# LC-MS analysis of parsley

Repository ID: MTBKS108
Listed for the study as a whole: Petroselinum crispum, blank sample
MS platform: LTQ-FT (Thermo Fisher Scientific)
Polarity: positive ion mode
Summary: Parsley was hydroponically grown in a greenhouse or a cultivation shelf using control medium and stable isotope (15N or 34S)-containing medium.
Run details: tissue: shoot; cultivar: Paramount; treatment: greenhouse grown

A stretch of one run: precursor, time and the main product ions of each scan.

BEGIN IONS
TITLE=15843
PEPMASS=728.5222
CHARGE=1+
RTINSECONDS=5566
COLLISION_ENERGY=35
382.8136 10
417.1086 10
448.8221 14
457.4832 38
498.3746 10
511.1133 19
513.4204 19
531.3877 27
599.1888 100
608.0341 15
612.7820 11
639.4961 17
654.2672 15
682.5936 19
693.5284 14
710.2903 56
711.0493 99
711.7303 11
END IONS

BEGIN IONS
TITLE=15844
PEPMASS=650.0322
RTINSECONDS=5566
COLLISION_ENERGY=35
271.1355 11
273.2976 10
295.0948 14
313.0934 11
343.3700 10
427.3286 12
433.1566 14
445.4211 16
477.1569 10
481.3282 14
508.3970 10
537.2551 16
561.2347 14
589.4598 17
593.1877 27
618.1594 11
631.4445 100
632.3128 14
END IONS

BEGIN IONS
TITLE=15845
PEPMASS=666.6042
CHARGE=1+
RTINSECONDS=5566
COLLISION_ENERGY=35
287.2161 17
311.2515 24
363.1587 8
403.1570 12
436.0824 21
444.5251 8
497.3046 12
507.5820 17
528.5408 10
575.5136 10
606.6943 14
610.3439 17
620.4182 9
631.4506 20
634.4521 11
636.6161 8
648.3567 100
649.3376 39
END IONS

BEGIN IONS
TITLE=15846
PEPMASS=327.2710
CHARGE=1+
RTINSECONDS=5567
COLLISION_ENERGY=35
137.1489 5
159.1816 2
174.9863 2
182.9055 4
197.0508 3
215.1035 3
229.1210 3
239.1887 3
250.7171 6
252.9826 17
254.9095 8
288.1088 3
293.1133 7
297.2199 5
298.2541 3
309.1941 3
311.1375 100
312.1719 3
END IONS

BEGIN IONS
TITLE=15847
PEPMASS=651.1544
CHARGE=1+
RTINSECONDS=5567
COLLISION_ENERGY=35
213.1019 2
271.0962 96
272.1336 84
404.0627 3
434.1646 6
475.9908 4
479.6539 3
493.5721 3
501.9738 3
519.1075 19
520.1273 100
563.2676 3
566.0547 16
577.3059 2
591.4053 4
593.1769 3
633.3259 10
634.6384 9
END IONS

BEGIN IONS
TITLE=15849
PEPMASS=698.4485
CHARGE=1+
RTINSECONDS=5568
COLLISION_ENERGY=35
323.1284 13
381.2474 14
427.3732 10
433.2388 8
435.2643 11
445.0084 10
501.3872 100
514.9072 8
582.2270 10
600.6124 8
624.3394 14
645.2657 36
647.8694 9
652.4295 13
662.2961 15
663.1986 21
670.3254 11
680.8766 21
END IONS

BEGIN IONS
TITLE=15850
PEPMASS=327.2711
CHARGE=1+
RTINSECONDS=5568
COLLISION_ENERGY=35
133.0101 4
156.9274 4
174.9484 6
182.9805 4
195.1058 4
197.0944 4
229.2552 5
249.1990 5
251.0873 10
253.0412 25
254.9880 10
265.1262 5
271.1563 4
283.3348 8
293.3415 8
297.1897 4
311.2867 100
312.1865 3
END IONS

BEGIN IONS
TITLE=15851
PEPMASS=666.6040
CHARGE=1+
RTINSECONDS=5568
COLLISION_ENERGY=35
388.2930 12
406.3839 17
420.9807 12
452.2849 17
495.3111 11
499.4485 13
535.4069 34
566.4211 12
578.7121 40
579.5729 23
603.0853 11
610.2605 51
617.3143 20
620.3174 16
623.0719 22
638.8026 21
648.3490 100
649.4430 35
END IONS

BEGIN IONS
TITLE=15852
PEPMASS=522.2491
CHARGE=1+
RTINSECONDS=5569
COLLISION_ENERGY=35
151.0246 6
184.1678 12
265.1692 5
270.3208 6
337.1067 13
421.0604 13
434.2589 6
447.6801 8
448.3878 10
462.6530 9
464.5637 5
476.4349 10
477.1396 6
487.0435 12
503.7665 40
504.5362 100
505.2360 59
513.2247 7
END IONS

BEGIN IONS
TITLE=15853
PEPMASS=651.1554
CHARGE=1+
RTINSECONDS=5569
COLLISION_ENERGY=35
271.0489 100
272.1411 100
404.1536 5
433.4633 6
434.1776 8
449.8212 2
475.7073 3
479.5328 5
519.1780 34
520.2228 95
549.5534 3
563.2212 3
566.0412 8
591.9612 2
614.8762 2
616.2370 3
633.5051 19
634.4575 7
END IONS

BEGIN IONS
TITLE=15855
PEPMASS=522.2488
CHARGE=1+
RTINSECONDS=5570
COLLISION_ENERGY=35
184.0647 16
222.9699 4
273.2214 5
326.2426 9
339.4002 5
358.1360 12
385.7202 8
388.4044 6
411.0336 8
413.2216 4
421.2491 4
461.3874 8
462.2261 5
464.2910 7
493.7463 7
502.8940 15
504.3854 100
505.1642 82
END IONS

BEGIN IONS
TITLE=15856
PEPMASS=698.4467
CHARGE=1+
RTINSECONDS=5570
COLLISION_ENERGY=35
267.2314 16
337.0480 19
378.6559 18
446.7782 17
487.1721 24
492.8003 15
501.5129 100
538.3804 16
575.5348 24
622.5584 16
624.3610 25
628.6854 23
645.2126 71
662.4046 33
663.2740 16
667.0891 19
680.3636 25
681.2633 29
END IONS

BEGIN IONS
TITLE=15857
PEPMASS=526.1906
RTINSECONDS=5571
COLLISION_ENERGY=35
165.1195 19
255.2080 20
309.3209 29
328.6542 18
335.2531 19
354.2167 28
365.0773 29
391.0393 47
407.3811 23
438.4630 23
455.3459 19
461.3868 23
467.3594 26
468.3442 30
491.1723 38
507.5181 100
508.2880 23
509.2848 63
END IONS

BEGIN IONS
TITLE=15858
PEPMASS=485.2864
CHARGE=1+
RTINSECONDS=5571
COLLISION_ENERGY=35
200.8541 25
251.1601 24
286.7649 41
293.3059 25
295.1137 40
304.9492 28
325.3137 38
383.3223 33
395.3867 40
397.2079 69
411.1342 30
425.3003 46
439.1183 47
449.1742 31
453.1023 63
457.4647 37
467.3661 100
468.3094 58
END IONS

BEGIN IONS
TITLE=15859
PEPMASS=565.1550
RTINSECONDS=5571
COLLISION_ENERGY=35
271.1027 100
403.2063 5
433.1255 50
546.4946 2
547.2322 2
END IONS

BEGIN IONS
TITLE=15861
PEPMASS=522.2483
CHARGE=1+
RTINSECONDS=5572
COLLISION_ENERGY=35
184.0041 22
301.0501 6
337.3220 8
339.3609 7
352.2904 8
380.4505 7
388.1504 8
392.0462 6
398.8206 6
416.1863 14
434.3805 17
445.1660 8
462.1003 20
466.4473 6
503.5086 42
504.4973 100
505.1324 69
506.3840 11
END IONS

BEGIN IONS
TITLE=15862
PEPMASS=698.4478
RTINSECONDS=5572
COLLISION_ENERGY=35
351.8478 11
391.3017 11
409.4767 16
428.4683 12
437.4506 9
480.2626 15
501.3808 100
518.2298 10
528.2564 14
565.9988 13
584.5235 9
623.1931 12
645.4649 40
651.5184 13
652.3855 20
663.2776 28
669.2202 10
680.6180 22
END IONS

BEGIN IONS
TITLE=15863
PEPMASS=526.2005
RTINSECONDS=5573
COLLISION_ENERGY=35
281.3077 18
282.2745 18
284.2960 19
363.7480 17
407.3135 39
419.0916 15
438.3680 16
452.1805 17
465.2477 31
466.2083 50
467.1846 22
469.1793 16
469.8146 26
481.4522 25
491.4288 16
507.3791 100
508.0423 32
509.0260 28
END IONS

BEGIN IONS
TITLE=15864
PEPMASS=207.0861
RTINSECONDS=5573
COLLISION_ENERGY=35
68.9901 7
88.9472 23
110.9783 6
123.0820 8
129.0040 26
133.0138 64
144.9551 39
146.9963 21
149.0650 6
151.0931 100
161.1649 5
165.1122 7
165.8897 4
175.0014 5
176.0953 18
177.0731 8
189.0202 93
192.0916 5
END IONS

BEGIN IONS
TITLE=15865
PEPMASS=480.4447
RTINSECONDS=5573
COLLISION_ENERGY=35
280.3015 16
292.2552 19
320.1870 14
334.2641 14
340.2681 22
362.3645 13
364.3907 49
387.2928 15
418.4754 14
421.3528 16
422.3834 42
425.2627 12
430.9715 16
434.4315 22
436.4102 27
444.0043 24
462.3232 100
463.3725 25
END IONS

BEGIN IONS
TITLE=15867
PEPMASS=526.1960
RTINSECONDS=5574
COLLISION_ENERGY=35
249.0997 19
279.6944 15
281.1166 17
349.2529 15
391.2904 91
402.1192 22
407.4458 24
408.2712 18
434.3649 17
441.2386 27
451.2618 22
462.2450 30
467.0402 21
477.3305 17
480.1882 61
506.9503 21
507.9991 100
509.2907 31
END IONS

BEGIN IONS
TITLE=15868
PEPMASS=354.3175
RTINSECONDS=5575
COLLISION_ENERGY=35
198.0733 2
228.2288 2
295.2761 10
308.2309 3
313.2812 100
331.1037 38
336.2636 83
336.9817 4
END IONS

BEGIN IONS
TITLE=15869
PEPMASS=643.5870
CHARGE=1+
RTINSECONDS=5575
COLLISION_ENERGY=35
192.9246 38
309.2330 26
340.7971 29
431.3958 28
440.9771 25
471.3329 26
559.1333 27
584.2618 65
587.3345 24
591.3021 29
595.0569 26
608.0544 23
608.9949 52
610.3070 24
612.1983 30
623.1052 26
626.3779 100
627.3883 60
END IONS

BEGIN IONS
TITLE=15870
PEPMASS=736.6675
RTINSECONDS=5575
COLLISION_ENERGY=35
426.4837 38
506.1814 36
519.3467 100
542.1061 28
555.2878 41
585.8602 36
597.4019 27
606.3214 42
613.7249 29
618.3015 44
649.1095 55
650.8607 32
675.0826 30
690.5643 44
701.6725 30
704.7506 30
718.5534 98
719.5829 66
END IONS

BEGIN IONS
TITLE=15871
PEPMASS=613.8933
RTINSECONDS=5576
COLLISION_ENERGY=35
238.9590 21
295.1460 21
349.2228 21
359.1736 22
371.2078 21
423.2881 25
441.4668 64
483.2052 31
509.1377 33
539.2786 32
552.7584 29
553.4336 43
555.4001 24
556.3171 30
575.9954 21
577.7524 31
595.2842 100
596.2634 56
END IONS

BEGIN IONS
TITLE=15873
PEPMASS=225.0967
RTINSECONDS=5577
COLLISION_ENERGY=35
104.9704 8
137.0803 7
146.8994 4
149.1246 4
155.0572 4
164.8980 9
167.1879 7
169.1149 10
179.1172 13
182.9260 37
183.9489 78
189.0316 19
195.1472 4
197.1001 17
206.9798 100
207.9670 7
209.1523 17
210.0244 4
END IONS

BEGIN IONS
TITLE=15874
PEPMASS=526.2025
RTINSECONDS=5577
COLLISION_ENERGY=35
174.9186 33
186.1348 30
191.1046 29
251.2498 33
272.0990 33
337.0243 32
367.3552 30
406.9688 100
417.1742 45
449.4093 25
465.2951 36
466.3150 46
477.4208 51
489.1476 36
490.3908 48
495.3845 90
498.5334 52
509.3182 57
END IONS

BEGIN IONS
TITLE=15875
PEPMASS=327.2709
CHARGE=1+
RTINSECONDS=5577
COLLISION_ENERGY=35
129.0699 3
129.9914 3
155.1547 2
200.1439 2
214.2201 6
226.9556 2
227.9257 3
249.1156 2
250.1111 4
282.2945 4
292.1462 3
297.0968 5
310.1786 100
311.1782 5
END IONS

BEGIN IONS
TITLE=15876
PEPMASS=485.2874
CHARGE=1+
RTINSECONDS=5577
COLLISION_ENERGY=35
183.0750 26
225.1592 14
255.2292 15
273.0446 15
289.3127 14
313.1506 21
325.6939 19
328.8571 19
353.1660 62
371.3446 17
395.1564 15
397.1288 26
425.1777 18
444.0438 19
453.0062 13
454.2448 16
466.2409 14
467.4143 100
END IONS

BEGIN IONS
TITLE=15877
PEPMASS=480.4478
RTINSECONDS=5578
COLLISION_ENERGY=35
165.1208 11
172.8250 13
182.2028 10
233.0329 17
267.1761 16
270.3323 13
319.0251 15
339.3976 17
393.3731 18
409.1262 14
420.5026 31
423.3624 16
424.4452 14
430.2181 9
436.3669 18
445.1071 24
462.4008 100
471.7784 27
END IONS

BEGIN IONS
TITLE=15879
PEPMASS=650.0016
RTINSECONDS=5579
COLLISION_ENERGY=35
271.0920 54
319.1525 17
403.2523 16
437.3406 18
475.1666 16
501.8611 13
517.9626 14
519.4257 13
561.4763 24
589.6115 43
591.4304 18
593.2699 54
603.3143 20
613.7783 28
617.0833 29
631.2673 100
632.7128 29
633.4883 14
END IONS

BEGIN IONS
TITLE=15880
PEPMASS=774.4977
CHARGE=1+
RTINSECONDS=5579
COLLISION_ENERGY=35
329.3425 44
359.2846 47
368.6702 25
395.3683 23
526.2312 22
545.4684 75
571.3890 49
577.6794 47
596.4153 24
610.3282 22
612.4301 27
622.4835 21
700.4291 29
712.8726 26
724.6883 26
738.9257 87
755.7388 27
756.7328 100
END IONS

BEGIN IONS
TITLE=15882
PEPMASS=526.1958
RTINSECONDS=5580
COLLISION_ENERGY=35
209.9123 13
211.1736 17
223.2047 13
235.2284 13
283.1736 20
318.2120 13
351.2396 19
391.2825 71
409.4005 11
451.1735 21
455.2969 14
459.6906 21
466.2630 10
467.4852 26
470.2728 11
477.2972 25
508.3134 100
509.5008 20
END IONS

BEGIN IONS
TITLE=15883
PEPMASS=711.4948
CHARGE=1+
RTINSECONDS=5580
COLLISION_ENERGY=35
341.2793 6
521.6633 2
529.4368 3
581.4895 2
599.5284 100
651.3771 6
658.2347 3
663.4136 2
692.8588 4
693.6426 5
END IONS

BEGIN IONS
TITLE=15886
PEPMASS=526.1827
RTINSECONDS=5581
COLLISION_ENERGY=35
189.1721 16
283.1684 17
293.9672 15
337.3019 21
391.3555 26
407.1854 16
420.3950 14
451.4498 41
465.2515 22
466.3705 32
471.6783 16
484.5644 18
490.5146 24
491.5042 17
494.8471 15
507.4267 44
508.5637 100
509.4387 41
END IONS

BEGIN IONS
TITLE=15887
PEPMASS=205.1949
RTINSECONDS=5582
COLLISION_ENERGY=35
80.9984 6
94.9079 33
97.0190 3
107.0435 11
109.0497 45
111.0880 4
121.0055 38
123.0591 23
135.1057 60
137.1076 2
149.0912 100
163.1497 26
177.1509 4
187.0119 4
END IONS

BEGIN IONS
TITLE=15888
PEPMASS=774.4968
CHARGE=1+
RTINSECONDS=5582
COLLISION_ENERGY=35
457.5345 20
475.5415 24
493.3664 24
515.5038 24
519.3732 27
520.6866 20
537.6036 25
545.4069 100
610.2131 23
707.0825 25
707.7205 23
713.8448 96
721.3145 22
728.3394 43
739.3467 25
756.0593 30
756.7509 58
757.4139 23
END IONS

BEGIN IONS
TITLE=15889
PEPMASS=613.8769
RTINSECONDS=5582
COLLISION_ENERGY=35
201.0259 17
293.2717 19
327.3438 19
345.3289 17
353.0967 20
365.0154 14
377.2661 22
439.2543 23
441.2739 36
467.3849 32
482.1768 22
513.4611 17
525.3362 38
563.9412 14
577.6412 49
581.7243 14
595.3905 100
596.5925 62
END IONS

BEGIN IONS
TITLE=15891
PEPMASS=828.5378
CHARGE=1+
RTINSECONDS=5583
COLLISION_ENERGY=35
374.2527 5
410.1559 5
491.4343 4
502.1306 9
502.8516 7
520.3030 15
548.2622 18
552.9933 5
568.4626 4
576.4678 5
585.8313 4
631.4987 5
665.7272 8
754.4299 4
778.8458 5
783.9506 6
796.4511 100
810.7680 18
END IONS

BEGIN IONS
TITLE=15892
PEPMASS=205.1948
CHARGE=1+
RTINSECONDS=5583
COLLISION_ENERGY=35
80.9449 6
92.9331 2
94.9756 31
96.9473 3
106.9609 13
109.0549 45
110.9774 2
121.0387 39
123.0804 20
135.0717 59
136.9844 2
148.9679 100
163.0814 22
177.1799 4
187.1016 3
END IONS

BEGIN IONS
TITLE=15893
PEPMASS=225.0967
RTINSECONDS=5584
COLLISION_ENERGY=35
110.9928 3
137.0255 7
146.9568 7
155.0121 8
156.8672 5
162.9951 3
164.9745 6
167.0591 6
169.1139 12
179.1333 9
182.9894 45
183.9711 67
189.0353 17
195.0608 5
197.0601 17
206.9979 100
208.1084 21
209.1612 11
END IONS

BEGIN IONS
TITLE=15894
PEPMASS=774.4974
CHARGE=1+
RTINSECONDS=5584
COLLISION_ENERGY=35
384.4590 27
416.2012 19
491.8241 20
512.0002 24
527.9464 33
545.3359 45
586.9645 19
635.4651 25
656.3698 23
673.9286 31
685.2214 31
715.1470 100
721.2575 20
727.0253 21
728.3627 23
755.8288 50
756.4639 39
757.5637 21
END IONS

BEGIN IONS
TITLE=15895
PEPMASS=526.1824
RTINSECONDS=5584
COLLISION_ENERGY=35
253.0473 21
267.0978 25
291.1018 25
295.2721 26
307.1607 24
310.8859 25
327.2703 22
353.3024 22
375.1591 24
411.1458 27
451.2944 39
467.2966 21
468.0727 22
481.9849 21
489.6519 23
507.6126 74
508.3773 100
509.3366 21
END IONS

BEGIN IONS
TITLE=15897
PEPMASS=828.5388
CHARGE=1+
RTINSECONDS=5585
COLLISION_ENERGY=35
262.1544 4
319.3482 5
359.2958 5
502.2319 4
520.1357 5
548.2473 19
566.3555 6
568.5718 3
595.3229 4
637.2117 3
649.4615 4
666.3372 5
698.2010 3
756.2859 3
768.3990 3
782.7676 4
796.5036 100
810.5886 3
END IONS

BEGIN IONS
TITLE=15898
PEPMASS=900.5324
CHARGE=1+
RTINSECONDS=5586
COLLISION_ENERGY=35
270.9304 98
398.3251 79
520.2366 68
581.2717 46
582.3132 100
604.0972 61
666.3358 68
686.4434 47
712.3827 68
729.7380 53
736.4798 57
739.3701 67
744.1016 85
762.5395 55
768.1713 66
801.9380 41
846.4868 70
883.1990 47
END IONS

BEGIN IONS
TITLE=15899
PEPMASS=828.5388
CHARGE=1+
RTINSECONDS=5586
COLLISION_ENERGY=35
422.9941 11
449.5186 20
469.1801 9
489.0073 9
499.5045 16
507.5258 13
520.3909 12
548.7665 9
549.6554 11
569.3806 12
597.4616 14
699.5570 11
717.7558 10
722.9634 9
755.6352 11
797.5319 100
811.1182 23
811.7287 19
END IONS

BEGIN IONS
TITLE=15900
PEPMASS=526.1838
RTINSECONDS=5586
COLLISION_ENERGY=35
151.1590 22
249.2982 24
262.1082 28
275.0911 26
281.2176 26
293.3216 31
340.0984 23
407.4312 37
412.4380 25
437.3616 20
456.0599 35
466.4037 66
489.5109 20
490.2628 27
507.0997 84
508.2515 96
509.3876 100
516.8903 27
END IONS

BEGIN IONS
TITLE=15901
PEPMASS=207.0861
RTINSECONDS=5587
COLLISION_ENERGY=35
89.0256 17
111.0222 8
122.9712 13
128.9325 20
132.9579 50
136.0718 6
137.0283 5
145.0586 31
146.8766 21
149.1156 14
150.1948 15
151.0252 100
165.0779 11
176.0550 13
177.0603 6
179.1313 7
189.0629 77
192.0196 8
END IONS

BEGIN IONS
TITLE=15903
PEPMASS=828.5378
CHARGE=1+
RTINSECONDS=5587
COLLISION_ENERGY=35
354.2193 4
489.2658 4
502.7534 3
520.4131 5
522.1761 5
548.1639 9
575.8892 4
613.3533 7
632.4365 4
640.8365 5
666.6111 9
670.5972 3
722.0590 7
767.6365 4
768.5565 8
796.4973 100
809.7674 6
810.4018 7
END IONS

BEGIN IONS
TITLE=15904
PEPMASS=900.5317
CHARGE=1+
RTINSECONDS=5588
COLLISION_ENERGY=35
484.3270 50
564.5146 37
572.5560 100
579.3703 80
638.6948 47
639.9920 51
678.9940 48
682.1623 38
714.2595 81
752.5856 49
782.6876 68
786.5046 45
794.7003 62
795.8371 61
826.5732 54
855.9120 91
868.3126 47
883.1060 79
END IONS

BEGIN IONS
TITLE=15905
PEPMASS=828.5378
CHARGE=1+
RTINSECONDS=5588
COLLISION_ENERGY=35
398.0756 9
467.2634 9
485.3192 10
491.5477 8
521.2272 9
549.4985 10
561.3883 12
566.2520 16
571.3369 13
578.7313 9
639.1714 8
667.3721 8
755.0784 12
771.7830 11
797.4075 100
806.4523 9
811.1386 18
811.8619 17
END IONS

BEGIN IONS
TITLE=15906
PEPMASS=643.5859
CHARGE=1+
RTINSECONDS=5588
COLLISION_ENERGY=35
249.1044 34
349.0623 28
383.4143 39
393.1387 44
437.2227 40
475.9602 50
481.2562 39
509.0410 28
541.4479 31
543.1512 33
544.8386 51
551.5163 45
555.4192 67
567.5159 29
583.2596 60
611.4683 27
625.2218 100
626.7175 39
END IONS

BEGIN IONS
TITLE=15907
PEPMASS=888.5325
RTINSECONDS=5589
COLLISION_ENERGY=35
287.9804 18
383.8453 19
426.0872 42
427.2950 27
477.0729 22
486.3627 50
496.5305 27
529.5163 100
631.3166 23
673.4299 78
686.5508 35
702.2940 25
705.7575 30
706.9952 46
754.0504 33
754.6705 24
828.7057 49
869.9019 58
END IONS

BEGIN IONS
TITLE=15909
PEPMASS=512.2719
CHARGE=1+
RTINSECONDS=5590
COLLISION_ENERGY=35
206.7575 11
254.9333 12
265.1340 20
312.3622 15
316.1321 16
324.1671 10
333.1566 12
366.2878 14
378.1862 23
409.3361 34
410.0836 16
421.1993 18
434.6765 10
439.3921 20
452.2104 34
477.0925 38
494.4731 100
495.3058 37
END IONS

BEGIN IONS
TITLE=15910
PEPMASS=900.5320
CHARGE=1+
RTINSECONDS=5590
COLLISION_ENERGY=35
257.1847 24
277.8411 19
377.4253 53
516.8884 78
535.4051 33
541.2440 19
664.5884 24
700.6419 24
714.0186 26
784.3911 39
807.4378 19
810.8653 27
813.5692 19
829.2802 30
854.1496 47
863.7742 100
866.5223 27
883.0978 58
END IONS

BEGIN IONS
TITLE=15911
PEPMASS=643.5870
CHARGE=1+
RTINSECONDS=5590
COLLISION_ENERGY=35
195.1472 35
283.0804 34
347.0884 32
351.1243 52
367.2955 44
383.0632 43
408.3947 51
481.5223 38
508.9910 42
511.4584 33
513.3057 27
548.6921 28
555.4907 44
583.2023 100
596.8912 35
597.5332 65
607.8009 37
625.4423 56
END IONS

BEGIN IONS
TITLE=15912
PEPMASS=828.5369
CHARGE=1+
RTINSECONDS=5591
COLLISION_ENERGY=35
232.1628 6
351.3177 6
394.0684 6
415.5079 9
423.3826 6
471.2231 8
517.5696 11
549.0016 24
555.4967 8
558.9838 8
585.2095 6
699.7144 6
712.3083 6
713.6866 20
741.4963 7
769.6168 8
774.9677 8
797.5001 100
END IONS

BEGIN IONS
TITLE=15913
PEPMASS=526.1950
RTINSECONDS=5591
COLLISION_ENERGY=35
148.1317 27
322.9636 40
338.1436 45
383.2413 25
393.3633 43
407.8674 35
410.3365 59
422.3283 25
423.4702 35
438.1257 52
443.2718 30
465.1552 33
466.1547 37
476.9183 50
507.4680 100
508.1527 91
509.1417 94
510.9695 51
END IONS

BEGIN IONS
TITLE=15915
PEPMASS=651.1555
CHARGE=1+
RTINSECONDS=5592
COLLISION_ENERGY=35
271.0512 100
433.1514 4
475.1255 3
519.1520 65
564.9786 4
632.3672 2
END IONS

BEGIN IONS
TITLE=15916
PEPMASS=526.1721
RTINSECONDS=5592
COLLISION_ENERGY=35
233.0539 17
250.9720 15
279.2571 15
295.0767 15
308.2004 14
337.1990 34
367.4122 17
368.3761 17
411.3534 19
453.8118 47
457.7153 16
466.2999 27
468.2489 17
480.2480 21
491.4695 14
495.3962 32
507.2668 84
508.4624 100
END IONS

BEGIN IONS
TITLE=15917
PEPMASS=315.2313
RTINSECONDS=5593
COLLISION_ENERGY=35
118.9518 4
123.0871 3
133.0553 10
134.9234 2
151.1226 29
171.0860 5
173.1586 82
175.1402 100
183.2226 2
185.1197 2
223.1111 3
255.1528 6
265.2226 15
271.1622 2
279.2503 3
283.2157 34
297.1991 14
300.1620 3
END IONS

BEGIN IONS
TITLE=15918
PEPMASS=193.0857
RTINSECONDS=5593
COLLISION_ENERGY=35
160.9798 100
END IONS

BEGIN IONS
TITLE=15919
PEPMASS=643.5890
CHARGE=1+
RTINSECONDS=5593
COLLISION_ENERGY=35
196.9289 21
239.1409 19
295.2680 30
339.3635 24
363.2408 26
441.2408 20
451.3329 23
480.4770 19
499.3975 23
539.8486 28
555.1033 18
558.3104 20
569.2552 20
583.4044 34
597.1993 19
608.2592 18
613.4735 22
625.4417 100
END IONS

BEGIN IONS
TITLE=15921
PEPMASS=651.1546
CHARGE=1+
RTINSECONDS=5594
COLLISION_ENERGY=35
271.0864 100
403.1367 3
433.0219 5
475.1533 5
501.2467 2
519.0878 65
565.1512 5
633.2786 2
END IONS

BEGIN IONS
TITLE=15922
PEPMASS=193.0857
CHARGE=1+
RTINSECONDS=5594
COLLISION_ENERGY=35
160.9541 100
END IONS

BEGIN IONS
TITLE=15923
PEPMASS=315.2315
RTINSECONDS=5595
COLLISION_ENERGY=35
95.1077 2
105.0207 2
109.1184 2
119.0071 4
123.0441 3
133.1044 10
146.9606 2
151.0872 24
171.1565 5
173.0337 84
175.0686 100
185.1400 3
190.9448 2
255.2679 4
257.1217 3
265.2262 10
283.1792 31
297.0935 20
END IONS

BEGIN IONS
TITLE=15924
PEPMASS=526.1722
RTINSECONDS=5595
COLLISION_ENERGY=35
239.8121 19
265.1889 19
323.2065 25
394.8210 28
423.2474 54
425.1851 17
437.3622 19
448.2756 28
451.1279 33
452.1019 19
463.0518 22
466.4494 54
467.3813 31
481.7881 34
490.3250 21
495.2430 27
507.3315 100
508.3675 61
END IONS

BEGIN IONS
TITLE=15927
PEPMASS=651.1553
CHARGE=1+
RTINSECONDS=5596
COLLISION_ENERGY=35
271.0844 100
403.2541 3
433.0676 5
475.0435 2
519.2104 62
565.1154 6
633.1735 3
END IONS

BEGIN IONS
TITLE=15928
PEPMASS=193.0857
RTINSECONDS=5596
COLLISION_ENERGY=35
160.9624 100
END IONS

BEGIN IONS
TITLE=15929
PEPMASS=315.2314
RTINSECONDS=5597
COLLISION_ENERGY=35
104.8926 2
108.9427 3
119.0572 5
123.1199 2
133.0811 8
145.1531 3
151.0085 32
171.0380 8
173.0519 98
175.1352 100
183.1384 3
209.2478 2
255.1706 6
265.2110 14
283.1167 38
286.8230 2
297.3291 12
END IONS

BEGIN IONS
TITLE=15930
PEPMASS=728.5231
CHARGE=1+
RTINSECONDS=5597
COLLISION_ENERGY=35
299.1106 11
307.8953 10
323.2409 14
337.1585 13
350.9071 10
421.1747 13
434.1040 10
457.8326 11
486.7471 14
513.5286 39
530.7327 20
531.3958 62
559.3755 12
599.3544 100
675.2007 29
710.2709 26
710.9081 36
711.5450 15
END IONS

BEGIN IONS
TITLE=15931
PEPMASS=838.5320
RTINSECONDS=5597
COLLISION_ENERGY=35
364.2427 21
440.2724 31
456.4048 19
478.3846 13
522.5611 27
563.2028 30
623.1357 13
638.6500 14
674.6869 31
676.4348 22
708.2814 20
724.7452 25
776.5336 13
777.5333 30
778.5052 33
785.4750 47
806.0176 47
820.5540 100
END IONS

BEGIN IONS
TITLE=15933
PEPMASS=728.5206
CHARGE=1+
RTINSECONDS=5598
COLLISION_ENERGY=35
255.2632 14
435.2307 20
439.4727 14
451.4612 14
457.5398 17
485.4956 14
491.2911 19
513.3604 50
531.5110 53
546.0331 10
587.5266 16
598.5304 18
599.6102 100
684.5734 10
692.1615 11
693.7244 14
710.3546 59
711.1362 39
END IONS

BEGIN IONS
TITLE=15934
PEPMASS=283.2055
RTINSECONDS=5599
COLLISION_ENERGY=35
121.0477 4
124.9092 4
135.0003 4
147.0680 4
156.8924 5
171.0115 7
189.0242 4
209.0145 35
211.1476 4
213.1986 6
223.1521 56
225.2045 82
227.1334 5
237.0608 5
241.1207 4
247.2891 10
255.1863 5
265.1390 100
END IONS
